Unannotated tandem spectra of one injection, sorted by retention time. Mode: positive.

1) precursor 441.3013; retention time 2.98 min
peaks = {70.034: 1852, 86.067: 7466, 116.045: 5767, 120.056: 1622, 129.078: 1577, 169.112: 2172, 183.129: 4526, 185.145: 10000, 197.110: 2157, 199.163: 1747, 211.127: 3486, 213.143: 6978, 227.158: 1625, 229.139: 4949}

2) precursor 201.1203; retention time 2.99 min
peaks = {91.026: 568, 118.039: 2369, 145.054: 461, 157.055: 767, 158.062: 10000, 159.066: 906, 201.121: 5171}

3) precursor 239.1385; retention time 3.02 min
peaks = {143.051: 110, 155.064: 128, 156.060: 129, 170.073: 114, 183.083: 276, 184.092: 231, 194.078: 131, 196.093: 146, 197.089: 729, 198.094: 128, 209.090: 133, 211.105: 1067, 212.110: 121, 239.139: 10000}

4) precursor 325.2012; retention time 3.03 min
peaks = {70.033: 605, 86.030: 751, 98.032: 2432, 110.070: 447, 114.029: 2201, 153.080: 4058, 165.081: 10000, 166.084: 954, 179.098: 774, 212.147: 1241, 279.194: 3660, 280.197: 503, 325.202: 1400}

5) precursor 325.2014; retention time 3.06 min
peaks = {110.020: 689, 111.030: 643, 164.099: 547, 165.081: 10000, 166.086: 1230, 179.099: 1383, 184.150: 1046, 222.095: 543, 237.218: 1172, 266.143: 614, 277.186: 936, 278.212: 547, 323.194: 2861, 325.203: 881}

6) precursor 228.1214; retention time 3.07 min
peaks = {184.056: 995, 185.064: 10000, 186.069: 1495, 228.122: 6636}

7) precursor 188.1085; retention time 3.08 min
peaks = {81.040: 603, 86.067: 10000, 91.024: 629, 105.043: 527, 115.029: 679, 117.033: 512, 118.039: 1042, 128.040: 810, 129.043: 479, 132.056: 599, 133.072: 414, 143.063: 512, 158.076: 516}

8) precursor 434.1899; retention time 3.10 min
peaks = {75.991: 809, 99.053: 506, 127.087: 1672, 130.025: 571, 143.988: 490, 159.062: 10000, 160.066: 1105, 161.059: 452, 162.001: 2627, 179.029: 2377, 202.108: 1664, 233.043: 840, 287.130: 2377, 359.155: 948}

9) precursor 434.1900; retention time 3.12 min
peaks = {75.991: 776, 99.053: 516, 109.075: 535, 127.087: 1694, 130.026: 606, 142.009: 674, 159.062: 10000, 160.065: 1117, 162.000: 2397, 179.029: 2063, 202.108: 1383, 233.043: 691, 287.130: 1969, 359.154: 684}

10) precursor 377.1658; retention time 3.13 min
peaks = {84.015: 837, 86.068: 442, 109.074: 573, 122.002: 1921, 127.087: 1707, 129.077: 485, 130.025: 685, 142.008: 854, 159.062: 10000, 160.066: 953, 188.018: 787, 202.090: 531}

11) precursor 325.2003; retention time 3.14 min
peaks = {120.056: 1064, 168.061: 3794, 170.133: 1074, 194.099: 1216, 212.090: 3835, 221.120: 1055, 222.132: 1521, 238.144: 1245, 254.162: 1895, 266.141: 2397, 282.158: 10000, 284.152: 8467, 323.194: 4487, 325.197: 1439}

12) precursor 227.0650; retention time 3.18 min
peaks = {140.026: 1494, 167.039: 10000, 168.042: 980, 185.052: 5444, 186.055: 501}

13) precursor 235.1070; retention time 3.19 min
peaks = {91.025: 3193, 103.027: 558, 117.033: 494, 118.039: 2910, 130.041: 412, 157.054: 6274, 158.058: 568, 235.107: 10000}

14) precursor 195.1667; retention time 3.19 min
peaks = {109.049: 7778, 110.053: 437, 139.099: 683, 152.109: 9370, 153.113: 942, 165.118: 433, 195.167: 10000}

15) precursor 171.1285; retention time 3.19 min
peaks = {72.013: 10000, 83.055: 2189, 89.042: 1714, 171.129: 2769}

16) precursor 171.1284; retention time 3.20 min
peaks = {72.013: 10000, 83.056: 2147, 89.042: 1677, 91.025: 462, 171.128: 2471}

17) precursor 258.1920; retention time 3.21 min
peaks = {69.037: 660, 86.067: 971, 88.010: 1906, 98.068: 10000, 99.071: 551, 116.081: 7729, 144.079: 4890, 212.184: 980, 256.168: 678}

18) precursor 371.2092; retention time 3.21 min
peaks = {98.032: 3960, 112.050: 6050, 124.051: 4844, 126.030: 2893, 144.042: 6206, 162.055: 5215, 168.045: 5000, 194.135: 10000, 196.114: 5151, 197.118: 2627, 210.131: 2301, 341.080: 3232, 369.236: 3062, 371.207: 3267}

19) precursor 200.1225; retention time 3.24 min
peaks = {157.067: 1443, 158.073: 531, 184.092: 10000, 185.100: 5566, 186.103: 565, 200.125: 6523}

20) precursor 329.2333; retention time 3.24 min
peaks = {95.057: 4163, 130.098: 3220, 140.084: 3284, 153.106: 2698, 158.095: 2844, 208.116: 2795, 252.181: 5000, 268.214: 6553, 270.192: 10000, 282.136: 2771, 292.121: 2703, 292.215: 4326, 310.133: 2869, 310.227: 4270}

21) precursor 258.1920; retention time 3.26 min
peaks = {86.067: 647, 88.010: 10000, 98.068: 1614, 116.081: 1238, 142.061: 693, 144.078: 864, 145.052: 636, 171.042: 816, 172.092: 1226, 173.088: 1390, 174.094: 1125, 208.114: 1088, 212.183: 704, 256.167: 1676}

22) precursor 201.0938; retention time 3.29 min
peaks = {67.022: 1598, 77.008: 572, 81.040: 1144, 91.025: 3291, 93.041: 2847, 95.057: 10000, 105.042: 634, 109.075: 1953, 117.043: 770, 119.059: 1483, 137.072: 1305, 158.073: 724, 184.092: 1918, 185.100: 1332}

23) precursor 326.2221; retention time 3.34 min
peaks = {126.103: 1646, 154.100: 10000, 155.103: 665, 156.059: 1360, 184.057: 907, 185.064: 1333, 236.128: 2202, 254.139: 2590, 264.125: 6201, 268.023: 1400, 282.136: 3369, 292.121: 1316, 311.044: 6870, 312.047: 627}

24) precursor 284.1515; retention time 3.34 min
peaks = {168.060: 1953, 169.068: 5615, 170.072: 1003, 182.077: 1350, 196.094: 528, 238.144: 5396, 239.147: 760, 248.129: 593, 266.141: 10000, 267.144: 1550, 284.152: 3647}

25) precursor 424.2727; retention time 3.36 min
peaks = {110.044: 1903, 120.055: 1107, 156.054: 2146, 172.092: 1026, 204.119: 965, 236.134: 2111, 252.160: 1653, 270.171: 2698, 276.149: 1007, 360.246: 1379, 378.259: 6699, 379.263: 1957, 422.251: 3037, 424.273: 10000}

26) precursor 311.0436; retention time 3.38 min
peaks = {80.019: 1683, 120.055: 1388, 149.098: 1655, 160.091: 2626, 178.102: 6952, 196.115: 8862, 197.118: 1442, 268.023: 5091, 272.187: 2395, 273.192: 4498, 290.199: 4923, 291.203: 10000, 292.214: 4540, 311.044: 7110}

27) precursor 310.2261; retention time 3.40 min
peaks = {80.019: 2061, 120.056: 1069, 160.091: 2664, 178.102: 5718, 179.106: 663, 196.115: 6851, 197.118: 663, 212.029: 638, 268.023: 2494, 272.188: 4009, 290.199: 10000, 291.204: 2008, 292.214: 2554, 310.226: 9077}

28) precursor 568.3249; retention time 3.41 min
peaks = {86.067: 653, 104.080: 2571, 124.975: 428, 184.054: 10000, 185.056: 625, 481.274: 1085, 532.301: 425, 550.310: 1014, 566.319: 449, 568.324: 1589}

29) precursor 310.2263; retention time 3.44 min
peaks = {107.046: 435, 120.055: 1198, 138.104: 1086, 221.125: 489, 244.191: 849, 272.188: 5371, 273.191: 904, 290.199: 10000, 291.203: 1713, 292.211: 497}

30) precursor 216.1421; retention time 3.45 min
peaks = {69.038: 561, 85.036: 403, 86.067: 10000, 132.078: 2915, 157.065: 984, 171.084: 417, 198.110: 923, 214.141: 1456}

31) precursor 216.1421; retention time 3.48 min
peaks = {86.067: 10000, 132.077: 2164, 171.084: 496, 172.089: 513, 184.092: 1873, 185.098: 598, 198.110: 901, 199.118: 569, 214.141: 1440}

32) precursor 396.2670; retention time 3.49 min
peaks = {96.053: 2227, 222.169: 562, 226.127: 550, 234.133: 6670, 235.137: 938, 252.145: 2661, 254.161: 2117, 264.146: 780, 282.157: 1046, 312.170: 971, 376.242: 665, 393.267: 719, 394.266: 1044, 396.267: 10000}

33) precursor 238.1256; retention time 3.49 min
peaks = {84.999: 601, 95.057: 596, 105.044: 745, 108.017: 643, 109.038: 732, 119.062: 947, 120.056: 1155, 125.046: 918, 131.059: 765, 134.074: 664, 145.077: 999, 172.019: 3425, 196.980: 762, 236.133: 10000}

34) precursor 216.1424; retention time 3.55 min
peaks = {117.032: 1236, 131.048: 801, 144.058: 631, 158.074: 10000, 159.082: 4685, 160.088: 786, 172.092: 621}

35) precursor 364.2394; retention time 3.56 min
peaks = {220.117: 224, 221.124: 405, 234.133: 154, 236.134: 329, 248.150: 206, 262.166: 1008, 263.171: 213, 264.110: 138, 276.184: 488, 307.167: 151, 318.232: 639, 346.230: 351, 362.256: 353, 364.240: 10000}

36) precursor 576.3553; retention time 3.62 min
peaks = {104.080: 516, 236.133: 2177, 290.147: 1263, 290.199: 687, 308.210: 731, 351.206: 584, 452.298: 478, 466.311: 460, 477.341: 512, 495.352: 10000, 496.355: 3247, 497.357: 552, 515.234: 1631, 574.313: 476}

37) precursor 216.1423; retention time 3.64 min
peaks = {72.049: 536, 86.067: 10000, 115.029: 471, 142.041: 512, 144.021: 698, 146.094: 3293, 155.053: 659, 156.116: 634, 158.075: 2473, 159.082: 836, 170.039: 2480, 170.076: 5869, 171.078: 1182, 198.073: 2773}

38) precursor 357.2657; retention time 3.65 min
peaks = {72.051: 2646, 84.051: 5356, 109.002: 2683, 133.077: 2502, 137.037: 2920, 144.079: 3831, 147.059: 3147, 161.074: 2654, 179.087: 2559, 191.088: 2839, 198.167: 10000, 207.084: 7310, 236.135: 2693, 340.070: 3823}

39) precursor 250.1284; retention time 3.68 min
peaks = {74.996: 775, 86.067: 5205, 91.025: 10000, 92.029: 585, 132.077: 1012}

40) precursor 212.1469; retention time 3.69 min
peaks = {67.023: 411, 69.001: 692, 70.033: 2367, 86.031: 7969, 98.032: 10000, 99.035: 485, 109.074: 1000, 127.087: 1383}

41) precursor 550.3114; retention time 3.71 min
peaks = {104.080: 1332, 184.054: 10000, 185.057: 682, 236.133: 1965, 449.282: 1144, 465.278: 5469, 466.282: 1126, 475.264: 735, 493.272: 408, 532.302: 794, 548.376: 511, 550.312: 1129}

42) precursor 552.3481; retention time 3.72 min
peaks = {104.080: 1077, 184.054: 6748, 185.057: 471, 236.134: 677, 449.282: 2278, 450.286: 586, 457.251: 739, 465.278: 10000, 466.282: 2893, 475.264: 918, 493.274: 806, 534.317: 662, 550.314: 509, 552.349: 2502}

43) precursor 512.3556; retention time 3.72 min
peaks = {144.079: 537, 236.134: 10000, 237.138: 1311, 351.244: 435, 476.333: 577, 494.344: 4768, 495.348: 1542, 512.355: 8701}

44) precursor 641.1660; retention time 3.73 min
peaks = {236.134: 424, 296.056: 3159, 297.060: 744, 310.073: 10000, 311.076: 2164, 328.085: 717, 623.202: 557}

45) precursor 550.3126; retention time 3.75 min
peaks = {104.080: 2930, 184.054: 10000, 185.057: 637, 449.283: 833, 465.279: 3599, 466.282: 872, 532.301: 1729, 533.305: 522, 550.313: 2107}

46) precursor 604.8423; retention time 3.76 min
peaks = {86.067: 6821, 155.060: 3403, 180.083: 2810, 240.156: 5850, 247.077: 3401, 268.152: 3162, 279.052: 10000, 280.189: 2905, 308.186: 3635, 312.033: 3821, 374.202: 3291, 381.242: 2913, 421.276: 3428, 568.315: 6440}

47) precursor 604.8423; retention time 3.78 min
peaks = {86.067: 9609, 155.060: 3816, 180.082: 3772, 227.160: 3472, 240.155: 6260, 279.051: 10000, 280.191: 3186, 308.188: 4326, 310.151: 4778, 312.032: 3586, 374.202: 4854, 421.276: 4058, 568.317: 6948, 602.338: 5781}

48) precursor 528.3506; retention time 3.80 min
peaks = {144.079: 440, 236.134: 10000, 237.137: 1174, 492.328: 450, 494.344: 1466, 510.339: 3606, 511.343: 1154, 512.354: 1669, 528.350: 1160}

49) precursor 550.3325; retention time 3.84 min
peaks = {104.079: 402, 184.054: 2253, 447.267: 2034, 448.270: 645, 463.262: 10000, 464.266: 2861, 465.271: 673, 491.258: 1516, 492.262: 460, 550.332: 1263}

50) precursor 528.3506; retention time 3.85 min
peaks = {144.079: 425, 236.134: 10000, 237.137: 1133, 492.329: 645, 494.344: 1641, 510.339: 5527, 511.343: 1860, 512.354: 2629, 513.358: 569, 528.350: 1202}

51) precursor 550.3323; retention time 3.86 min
peaks = {104.080: 1913, 184.054: 10000, 236.134: 1218, 447.266: 1191, 449.283: 1652, 463.262: 5474, 464.266: 1594, 465.277: 6919, 466.281: 1497, 475.263: 554, 491.258: 1305, 493.274: 1770, 548.296: 1251, 550.330: 1039}

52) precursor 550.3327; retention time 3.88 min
peaks = {184.054: 1912, 447.266: 1965, 448.270: 547, 463.262: 10000, 464.266: 2908, 465.274: 915, 491.258: 2056, 492.262: 648, 550.332: 1299}

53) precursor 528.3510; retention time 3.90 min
peaks = {144.079: 542, 236.134: 10000, 237.137: 1136, 492.328: 907, 494.344: 1257, 510.340: 7729, 511.343: 2532, 512.353: 2103, 513.357: 442, 528.350: 1644}

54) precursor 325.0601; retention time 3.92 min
peaks = {86.067: 597, 130.062: 806, 226.046: 756, 241.070: 1150, 252.027: 388, 253.034: 543, 254.042: 782, 267.016: 1669, 281.032: 1027, 282.039: 5522, 283.044: 764, 297.064: 1265, 310.036: 604, 325.060: 10000}

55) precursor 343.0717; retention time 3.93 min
peaks = {282.040: 1648, 297.064: 661, 325.061: 10000, 326.064: 1582}

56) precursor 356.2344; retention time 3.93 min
peaks = {83.056: 10000, 84.059: 1102, 96.017: 1302, 108.018: 2217, 111.054: 1373, 115.085: 4041, 122.036: 1169, 178.103: 1631, 186.167: 6523, 224.112: 1315, 242.165: 1721, 299.165: 1097, 300.173: 1282, 306.195: 1188}

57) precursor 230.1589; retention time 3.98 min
peaks = {85.034: 447, 86.067: 10000, 87.070: 419, 105.042: 414, 119.060: 490, 141.046: 401, 146.094: 3193, 147.094: 951, 167.053: 439, 168.060: 569, 228.086: 1389}

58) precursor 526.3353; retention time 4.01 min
peaks = {144.079: 458, 236.134: 10000, 237.137: 893, 494.345: 1326, 508.324: 818, 510.339: 426, 512.356: 2356, 526.336: 5229}

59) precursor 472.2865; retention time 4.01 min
peaks = {144.043: 839, 160.039: 1436, 162.054: 834, 175.079: 495, 178.051: 10000, 178.076: 2224, 179.058: 1044, 277.204: 836, 296.139: 574, 314.151: 607, 441.102: 664, 454.276: 590, 469.309: 771, 470.311: 714}

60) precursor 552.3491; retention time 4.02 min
peaks = {104.079: 2612, 184.054: 8911, 286.130: 1002, 447.266: 1547, 449.283: 2231, 462.250: 1290, 463.263: 5396, 464.267: 1438, 465.278: 10000, 466.282: 3030, 491.257: 2349, 493.274: 2484, 550.320: 2357, 552.346: 2053}

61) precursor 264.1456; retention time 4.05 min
peaks = {81.040: 437, 93.042: 511, 103.027: 565, 120.055: 10000, 121.039: 775, 121.060: 1111, 165.048: 515, 174.057: 610, 180.080: 556, 203.067: 443, 220.093: 462, 236.134: 2917, 237.138: 577, 248.092: 490}

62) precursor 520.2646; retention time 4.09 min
peaks = {88.010: 1577, 98.957: 1683, 107.059: 1499, 121.075: 2213, 147.094: 1647, 173.000: 2617, 184.054: 10000, 236.133: 2041, 243.196: 1432, 261.206: 3274, 335.248: 7788, 336.251: 2146, 517.320: 2605, 518.348: 2308}

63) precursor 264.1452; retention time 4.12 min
peaks = {86.067: 6821, 91.025: 10000, 92.029: 846, 146.095: 2002}

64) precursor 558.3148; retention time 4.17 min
peaks = {86.067: 756, 104.080: 2927, 146.958: 1857, 236.134: 3960, 277.203: 624, 375.242: 1687, 428.259: 547, 494.347: 660, 499.240: 10000, 500.243: 2690, 510.337: 1506, 526.336: 1136, 528.350: 498, 558.314: 1287}

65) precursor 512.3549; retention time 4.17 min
peaks = {144.079: 535, 236.134: 10000, 237.137: 1151, 454.310: 529, 476.332: 535, 494.344: 3748, 495.347: 1318, 496.359: 1575, 512.355: 2693}

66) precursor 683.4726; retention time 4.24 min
peaks = {236.133: 1154, 277.206: 759, 291.182: 1256, 349.187: 1293, 350.193: 1008, 351.203: 1674, 353.221: 10000, 354.224: 3352, 355.231: 1229, 367.239: 587, 369.187: 1600, 387.199: 1147, 680.411: 878, 681.417: 1110}

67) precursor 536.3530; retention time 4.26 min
peaks = {184.054: 802, 433.287: 1875, 434.291: 528, 447.267: 580, 449.283: 10000, 450.286: 2849, 451.289: 420, 477.278: 550, 536.353: 1814}

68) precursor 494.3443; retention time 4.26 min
peaks = {236.134: 10000, 237.137: 1046, 478.348: 605, 494.343: 1598}

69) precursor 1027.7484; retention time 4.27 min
peaks = {236.134: 1009, 454.313: 1052, 478.348: 502, 494.344: 6421, 495.347: 2404, 496.360: 10000, 497.363: 2981, 498.368: 685, 512.354: 455, 514.371: 6699, 515.373: 2086, 534.338: 858, 536.354: 2261, 537.356: 500}

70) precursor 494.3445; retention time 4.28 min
peaks = {144.079: 531, 236.134: 10000, 237.138: 1094, 476.334: 1475, 477.336: 457, 494.345: 7637}

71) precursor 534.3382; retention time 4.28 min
peaks = {184.054: 1129, 431.273: 566, 433.287: 1934, 447.267: 2708, 448.271: 778, 449.283: 10000, 450.287: 2129, 459.267: 760, 477.279: 1072, 534.337: 411}

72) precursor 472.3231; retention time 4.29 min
peaks = {102.027: 1530, 148.074: 4075, 158.060: 923, 159.070: 805, 175.067: 978, 176.072: 1226, 194.084: 10000, 195.088: 732, 362.261: 4170, 363.265: 1030, 454.312: 1749, 455.315: 639, 469.301: 1782, 470.310: 998}

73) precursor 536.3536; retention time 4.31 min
peaks = {184.054: 1288, 433.287: 1891, 434.291: 532, 449.283: 10000, 450.287: 2874, 451.289: 407, 459.268: 775, 477.279: 1085, 536.354: 2061}

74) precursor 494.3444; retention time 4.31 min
peaks = {144.079: 592, 236.134: 10000, 237.138: 964, 290.199: 591, 322.227: 746, 476.333: 439, 478.348: 1186, 480.330: 407, 494.344: 2336}

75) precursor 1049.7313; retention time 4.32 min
peaks = {184.054: 475, 433.288: 478, 449.284: 1919, 450.285: 472, 477.279: 700, 496.361: 544, 520.338: 1355, 534.333: 501, 536.354: 10000, 537.357: 3186, 538.351: 2629, 539.355: 594}

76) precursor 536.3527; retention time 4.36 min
peaks = {104.079: 483, 184.054: 2140, 431.272: 442, 433.287: 1897, 434.290: 540, 447.267: 2029, 448.270: 508, 449.282: 10000, 450.286: 2800, 451.289: 433, 459.267: 973, 477.278: 966, 534.335: 419, 536.353: 2068}

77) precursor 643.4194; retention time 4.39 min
peaks = {275.188: 518, 277.202: 708, 293.199: 534, 333.194: 10000, 334.197: 2028, 335.209: 8721, 336.212: 1306}

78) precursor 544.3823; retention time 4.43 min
peaks = {236.134: 6279, 237.137: 872, 461.247: 787, 494.345: 838, 512.356: 10000, 513.358: 3167, 514.361: 555, 526.371: 571, 544.382: 2269}

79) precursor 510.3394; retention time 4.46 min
peaks = {144.079: 469, 236.134: 10000, 237.137: 1109, 492.328: 565, 494.344: 1057, 496.360: 952, 510.340: 4683}

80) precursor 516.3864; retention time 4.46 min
peaks = {144.079: 493, 236.134: 10000, 237.137: 2336, 326.222: 453, 478.349: 804, 480.364: 415, 495.347: 627, 496.359: 5122, 497.363: 1530, 498.374: 2532, 499.379: 817, 513.359: 3948, 514.364: 1677}

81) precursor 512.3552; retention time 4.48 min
peaks = {144.079: 500, 236.134: 10000, 237.137: 863, 480.364: 1216, 494.344: 644, 496.360: 1460, 498.375: 7559, 499.379: 963, 512.355: 4141}

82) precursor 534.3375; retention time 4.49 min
peaks = {104.080: 467, 184.054: 2144, 431.272: 665, 435.302: 1864, 445.250: 469, 447.267: 3181, 448.270: 933, 449.280: 1254, 451.298: 10000, 452.301: 1130, 461.282: 802, 475.263: 692, 479.293: 916}

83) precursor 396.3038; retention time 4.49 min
peaks = {81.040: 5527, 93.041: 9009, 95.057: 10000, 101.032: 6802, 107.058: 7925, 121.075: 7939, 135.094: 6548, 137.073: 6030, 145.077: 6387, 222.134: 7349, 293.200: 7437, 331.150: 6221, 349.161: 8311, 367.170: 8726}

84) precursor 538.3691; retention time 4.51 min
peaks = {104.080: 1672, 184.054: 7588, 236.133: 1772, 433.287: 1299, 435.303: 1697, 447.266: 1072, 448.271: 5342, 449.281: 7197, 450.285: 1694, 451.298: 10000, 452.302: 2734, 476.264: 1088, 536.341: 2058, 538.370: 2236}

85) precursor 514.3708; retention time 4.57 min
peaks = {144.079: 517, 236.134: 10000, 237.137: 1222, 494.344: 922, 496.360: 2893, 497.364: 1012, 498.374: 1267, 512.356: 5845, 514.370: 3447}

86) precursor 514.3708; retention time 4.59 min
peaks = {144.079: 514, 236.134: 10000, 237.137: 1148, 322.228: 533, 339.219: 789, 478.349: 594, 494.344: 557, 496.360: 4299, 497.364: 1332, 498.372: 580, 512.355: 2388, 514.371: 5010}

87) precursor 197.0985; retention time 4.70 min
peaks = {79.024: 4368, 81.003: 9849, 81.040: 4128, 83.019: 6514, 91.026: 10000, 93.041: 4060, 95.020: 3794, 105.017: 2566, 105.042: 6777, 117.042: 2517, 119.062: 2268, 128.037: 2773, 131.064: 1625, 133.077: 1938}

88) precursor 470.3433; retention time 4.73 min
peaks = {144.079: 533, 236.134: 10000, 237.137: 1154, 452.332: 1617, 453.336: 496, 470.343: 7329}

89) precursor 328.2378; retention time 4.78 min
peaks = {81.003: 1057, 83.019: 1228, 93.041: 797, 107.058: 422, 121.076: 496, 125.071: 2996, 133.077: 978, 139.088: 10000, 140.091: 729, 151.089: 433, 161.075: 612, 179.087: 1992, 197.098: 3152}

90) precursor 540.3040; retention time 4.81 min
peaks = {104.080: 3047, 146.959: 3735, 154.137: 1740, 184.053: 2498, 208.152: 2328, 210.168: 954, 293.247: 1165, 337.265: 880, 367.251: 9175, 368.254: 2070, 481.229: 10000, 482.232: 2869, 483.240: 1087, 540.302: 1138}

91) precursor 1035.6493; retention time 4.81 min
peaks = {104.080: 1577, 184.054: 5269, 291.184: 2854, 292.187: 447, 337.264: 851, 478.288: 820, 500.309: 537, 518.321: 10000, 519.326: 2712, 520.336: 1876, 521.339: 439, 540.304: 579, 1035.644: 673}

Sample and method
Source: Cortinarius athabascus
Instrument: impact HD
Extract: methanol
Material: mushroom fruiting body tissue
Setting: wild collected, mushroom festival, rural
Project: Mount Pisgah Mushrooms 2019 Samples
